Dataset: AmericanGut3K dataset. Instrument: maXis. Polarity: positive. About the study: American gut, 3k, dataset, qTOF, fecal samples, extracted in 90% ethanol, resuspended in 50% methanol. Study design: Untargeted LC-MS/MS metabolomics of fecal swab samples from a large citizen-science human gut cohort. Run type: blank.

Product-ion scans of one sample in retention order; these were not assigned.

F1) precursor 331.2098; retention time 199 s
vs (over 50%): 331.209. s (15 to 50%): 329.196. m (4 to 15%): 151.975	172.954	183.139	222.953	289.015. w (up to 4%): 87.045	124.991	155.137	179.011	224.895	232.938	265.055	273.100	273.122	283.912	309.664.

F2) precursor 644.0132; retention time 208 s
vs (over 50%): 644.012. m (4 to 15%): 74.936	148.959	224.975	255.241	274.885	316.947	316.993	332.224	355.224	404.821	437.046	459.928	465.864	468.986	538.827	562.787	566.845	578.042	582.017	622.040	641.346.

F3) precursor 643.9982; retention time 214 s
vs (over 50%): 644.007. s (15 to 50%): 641.005. m (4 to 15%): 198.904	200.025	255.058	294.830	331.966	422.867	448.800	471.916	476.169	481.835	500.117	504.808	514.922	524.990	525.913	528.060	556.359	597.945	602.039	604.022.

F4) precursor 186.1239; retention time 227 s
vs (over 50%): 163.114. s (15 to 50%): 127.093	181.126. m (4 to 15%): 75.029	77.010	89.040	134.011	151.979	161.965	162.977	163.936	167.104	169.973.

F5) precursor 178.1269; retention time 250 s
vs (over 50%): 84.961	88.075	99.040	119.047	138.106	174.973. s (15 to 50%): 148.024.

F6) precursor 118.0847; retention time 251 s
vs (over 50%): 118.085. m (4 to 15%): 117.958.

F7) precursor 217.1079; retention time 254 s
vs (over 50%): 151.941	194.984	204.053	211.001	213.113	215.089. s (15 to 50%): 212.140.

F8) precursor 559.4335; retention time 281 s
vs (over 50%): 117.091	541.392. s (15 to 50%): 136.894	171.015	175.130	233.171	234.180	249.153	291.188	292.825	349.803	385.058	484.991	492.918	514.896	536.801	541.344	541.440	542.394	546.651. m (4 to 15%): 496.976	559.429.

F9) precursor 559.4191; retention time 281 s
vs (over 50%): 175.131	541.385	542.410	559.423. s (15 to 50%): 107.031	117.090	118.094	131.073	179.143	184.919	213.167	233.170	295.085	321.055	381.072	430.295	449.860	456.329	459.096	470.950	471.150	534.962.

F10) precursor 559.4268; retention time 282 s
vs (over 50%): 117.092. s (15 to 50%): 86.094	175.107	175.135	176.139	177.018	212.147	233.173	260.915	291.221	299.943	426.086	483.358	499.809	514.844	517.689	528.022	532.862	541.401	542.389	549.795	555.988.

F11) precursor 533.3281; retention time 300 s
vs (over 50%): 533.332. m (4 to 15%): 117.996	165.089	235.088	268.783	292.188	336.013	345.010	353.198	359.190	383.212	394.179	402.952	427.131	430.303	469.961	470.226	485.497	486.046	487.331	488.331	530.385.

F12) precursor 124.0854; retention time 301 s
vs (over 50%): 124.085. m (4 to 15%): 83.061.

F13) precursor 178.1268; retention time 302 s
vs (over 50%): 119.044	153.931	161.020	167.020	171.990. s (15 to 50%): 91.054	119.073	163.985	172.949.

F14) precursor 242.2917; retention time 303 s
vs (over 50%): 127.145	142.940	183.094	190.874	191.108	193.136	224.202	226.781.

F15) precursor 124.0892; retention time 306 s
vs (over 50%): 124.085. m (4 to 15%): 89.037.

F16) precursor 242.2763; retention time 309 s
vs (over 50%): 137.101	155.979	161.010	178.999	227.193. s (15 to 50%): 175.982	209.160.

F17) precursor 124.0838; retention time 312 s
vs (over 50%): 124.087. s (15 to 50%): 124.042. m (4 to 15%): 123.040	123.061	123.091.

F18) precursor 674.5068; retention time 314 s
vs (over 50%): 674.498. s (15 to 50%): 117.091	134.934	172.995	173.114	175.136	181.010	291.217	328.983	344.844	470.752	573.987	609.010	610.036	633.456	650.019	657.470	672.358.

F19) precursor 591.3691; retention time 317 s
vs (over 50%): 591.370. m (4 to 15%): 83.085	135.111	255.011	313.007	359.180	386.876	441.264	487.306	487.337	527.137	545.359	546.262	547.349	550.020	565.015	578.211.

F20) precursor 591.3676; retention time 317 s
vs (over 50%): 591.372. m (4 to 15%): 120.042	184.058	365.186	509.018	514.304	545.216	545.382	553.327	586.025. w (up to 4%): 446.274	570.388	589.399.

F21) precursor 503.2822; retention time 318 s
vs (over 50%): 503.281. m (4 to 15%): 80.950	202.881	206.973	282.998	341.148	341.189	347.132	383.258	447.302	457.274	473.558	475.913	496.222	500.272	500.336	500.768	501.206.

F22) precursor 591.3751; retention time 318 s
vs (over 50%): 591.369. s (15 to 50%): 379.179. m (4 to 15%): 86.051	143.046	149.010	223.025	226.048	242.018	340.230	450.186	475.697	503.254	545.342	547.033	550.991	551.964	553.371	588.294	588.421	588.698.

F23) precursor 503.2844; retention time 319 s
vs (over 50%): 503.284. m (4 to 15%): 173.075	241.099	457.273. w (up to 4%): 135.114	144.077	253.110	254.006	259.893	315.014	340.170	343.157	353.316	356.871	426.127	439.041	458.282	459.124	459.239	466.999	478.034	479.144.

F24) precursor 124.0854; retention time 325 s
vs (over 50%): 124.086. m (4 to 15%): 121.034.

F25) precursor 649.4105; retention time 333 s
vs (over 50%): 649.412. m (4 to 15%): 147.083	189.045	193.957	234.183	287.954	302.947	317.057	351.167	369.209	392.042	401.040	508.524	537.930	546.742	583.061	609.024	629.425	631.060	646.987	647.174	647.474.

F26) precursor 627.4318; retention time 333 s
vs (over 50%): 624.035. m (4 to 15%): 87.043	117.094	131.068	175.136	197.064	209.966	229.922	243.944	272.940	285.949	289.945	291.946	319.224	351.968	367.130	478.012	542.986	623.041	623.985	625.037	625.251.

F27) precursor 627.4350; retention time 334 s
vs (over 50%): 624.032. s (15 to 50%): 542.017	625.034. m (4 to 15%): 87.043	163.895	172.991	173.021	226.985	227.921	242.282	268.981	290.945	291.216	312.940	316.077	333.961	417.974	430.018	477.989	478.868	521.982	625.249.

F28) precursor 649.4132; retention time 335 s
vs (over 50%): 649.411. m (4 to 15%): 113.060	361.136	431.260	457.098	513.820	604.422. w (up to 4%): 251.007	263.126	389.220	478.963	546.375	622.036.

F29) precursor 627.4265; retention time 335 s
vs (over 50%): 624.035. s (15 to 50%): 203.123	625.037. m (4 to 15%): 99.077	199.139	224.952	243.953	248.928	267.942	271.998	285.941	293.921	316.926	320.002	332.938	349.258	351.958	356.017	363.183	395.994	415.983	624.981.

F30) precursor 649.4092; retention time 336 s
vs (over 50%): 649.413. m (4 to 15%): 109.031	203.162	213.115	272.897	291.001	299.134	331.102	382.989	384.327	387.023	398.238	479.171	499.494	509.455	529.834	541.140	545.675	582.913	603.404	646.466.

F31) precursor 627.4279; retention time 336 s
vs (over 50%): 624.034. s (15 to 50%): 87.044	233.172. m (4 to 15%): 88.048	116.920	171.984	176.067	200.169	228.974	245.937	249.005	263.098	269.935	286.911	311.975	336.947	355.924	414.972	457.988	491.050	517.179	625.057.

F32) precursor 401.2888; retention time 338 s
vs (over 50%): 115.962	133.970	238.080	311.200	312.191	337.215	367.805	367.989	376.997	378.989	399.263. s (15 to 50%): 123.113	179.017	190.049	191.037	197.020	255.135	311.947	353.842	377.999	381.683	387.017.

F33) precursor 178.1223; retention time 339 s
vs (over 50%): 119.049	178.120. m (4 to 15%): 115.994	141.977	152.022.

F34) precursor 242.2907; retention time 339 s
vs (over 50%): 109.098	197.009	231.096. s (15 to 50%): 125.961	240.788.

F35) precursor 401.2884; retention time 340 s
vs (over 50%): 401.289. s (15 to 50%): 399.271. m (4 to 15%): 116.959	131.972	141.991	172.020	177.975	207.977	244.927	246.914	253.924	271.137	284.014	284.126	287.185	294.027	311.211	315.134	357.013	374.053	376.997	399.113.

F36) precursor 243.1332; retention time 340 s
vs (over 50%): 105.072	160.002	183.074	197.093	216.897.

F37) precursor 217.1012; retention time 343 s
vs (over 50%): 217.105. m (4 to 15%): 98.984	107.085	128.987	158.116	189.039	189.116	195.027	197.051.

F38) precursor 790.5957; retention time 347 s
vs (over 50%): 117.090	790.596. s (15 to 50%): 189.103	233.183	329.194	773.589	788.360. m (4 to 15%): 99.079	291.206	385.247	487.100	501.142	533.131	567.128	632.775	659.082	698.442	786.996	788.886	789.000.

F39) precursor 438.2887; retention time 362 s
vs (over 50%): 438.288. s (15 to 50%): 237.086. m (4 to 15%): 98.984	199.161	202.014	252.948	297.098	302.701	317.045	382.165	397.018	429.283.

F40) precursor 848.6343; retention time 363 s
vs (over 50%): 175.132	848.636. s (15 to 50%): 117.093	215.122	251.185	273.148	283.228	418.831	430.352	447.001	492.061	520.133	728.869	762.022	823.330. m (4 to 15%): 132.085	416.182	503.325	561.371	620.726	777.447	813.030.

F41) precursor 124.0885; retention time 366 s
vs (over 50%): 124.086. m (4 to 15%): 104.172	115.712. w (up to 4%): 84.057.

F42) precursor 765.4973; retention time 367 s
vs (over 50%): 765.497. m (4 to 15%): 177.110	355.956	357.274	395.840	410.176	520.942	594.485	681.529	710.926	711.957	719.466	719.504	720.477	721.497	744.833	747.719	752.083	755.538	761.456	761.544	762.567.

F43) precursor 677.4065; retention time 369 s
vs (over 50%): 677.408. m (4 to 15%): 87.048	137.113	184.072	217.083	285.123	292.168	320.872	323.845	357.280	478.031	533.310	573.360	595.377	604.160	618.326	631.425	633.415	649.050	673.460	674.415	675.089.

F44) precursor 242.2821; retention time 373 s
vs (over 50%): 242.286. m (4 to 15%): 181.100	202.097	222.020.

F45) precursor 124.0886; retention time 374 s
vs (over 50%): 124.086. m (4 to 15%): 90.013.

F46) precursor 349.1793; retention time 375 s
vs (over 50%): 349.178. m (4 to 15%): 142.978	185.191	195.120	199.171	208.010	228.204	231.028	285.015	312.272	329.275	347.175	347.222	347.295.

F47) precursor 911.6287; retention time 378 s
vs (over 50%): 911.634. m (4 to 15%): 157.075	255.146	255.236	283.300	285.861	425.069	520.270	524.289	560.583	715.421	744.644. w (up to 4%): 233.178	293.241	437.250	503.327	529.988	779.143	816.444	822.942	893.064	907.701.

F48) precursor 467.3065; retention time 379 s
vs (over 50%): 467.307. m (4 to 15%): 85.100	96.092	117.086	175.132	291.218	304.887	309.165	341.254	370.117	382.008	417.172	445.820.

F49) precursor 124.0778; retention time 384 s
vs (over 50%): 84.044.

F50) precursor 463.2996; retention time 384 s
vs (over 50%): 463.303. m (4 to 15%): 87.929	131.064	147.083	188.041	201.160	215.086	247.237	249.159	337.144	402.936	415.203	422.254	427.345	461.263.

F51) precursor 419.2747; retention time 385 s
vs (over 50%): 419.278. m (4 to 15%): 148.013	177.125	283.843	318.957. w (up to 4%): 312.299	381.125	382.193	383.899.

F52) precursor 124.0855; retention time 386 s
vs (over 50%): 124.085. m (4 to 15%): 83.062	97.073.

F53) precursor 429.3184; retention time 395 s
vs (over 50%): 429.319. m (4 to 15%): 79.050	157.018	167.055	191.062	226.944	325.325	331.188	342.185	343.217	373.186	387.161	427.318.

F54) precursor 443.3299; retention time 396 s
vs (over 50%): 443.335. m (4 to 15%): 117.088	160.956	173.127	195.169	223.128	267.128	295.197	302.304	331.141	344.985	359.024	382.445	402.912	441.318	441.776.

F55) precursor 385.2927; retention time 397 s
vs (over 50%): 385.290. s (15 to 50%): 383.277. m (4 to 15%): 235.097	311.312	359.096.

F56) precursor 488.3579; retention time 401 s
vs (over 50%): 488.356. s (15 to 50%): 109.104	123.004	155.086	165.096	166.092	201.782	206.964	251.043	482.786	485.041. m (4 to 15%): 283.263	422.825.

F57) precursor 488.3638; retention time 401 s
vs (over 50%): 488.363. m (4 to 15%): 109.098	124.089	176.127	216.087	280.148	307.117	308.951	327.303	392.270	448.967	458.027	485.313	486.339.

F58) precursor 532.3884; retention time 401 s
vs (over 50%): 532.392. s (15 to 50%): 339.928	489.035. m (4 to 15%): 218.915	459.225	460.853	475.297	529.369.

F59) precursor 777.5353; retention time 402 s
vs (over 50%): 777.529. m (4 to 15%): 160.993	213.057	315.208	330.161	335.239	359.295	366.933	435.222	461.232	556.734	558.134	561.849	770.105	771.095	773.065	773.588	773.630	775.033. w (up to 4%): 267.175	634.491	728.666.

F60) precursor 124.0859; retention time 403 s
vs (over 50%): 124.086. m (4 to 15%): 82.060.
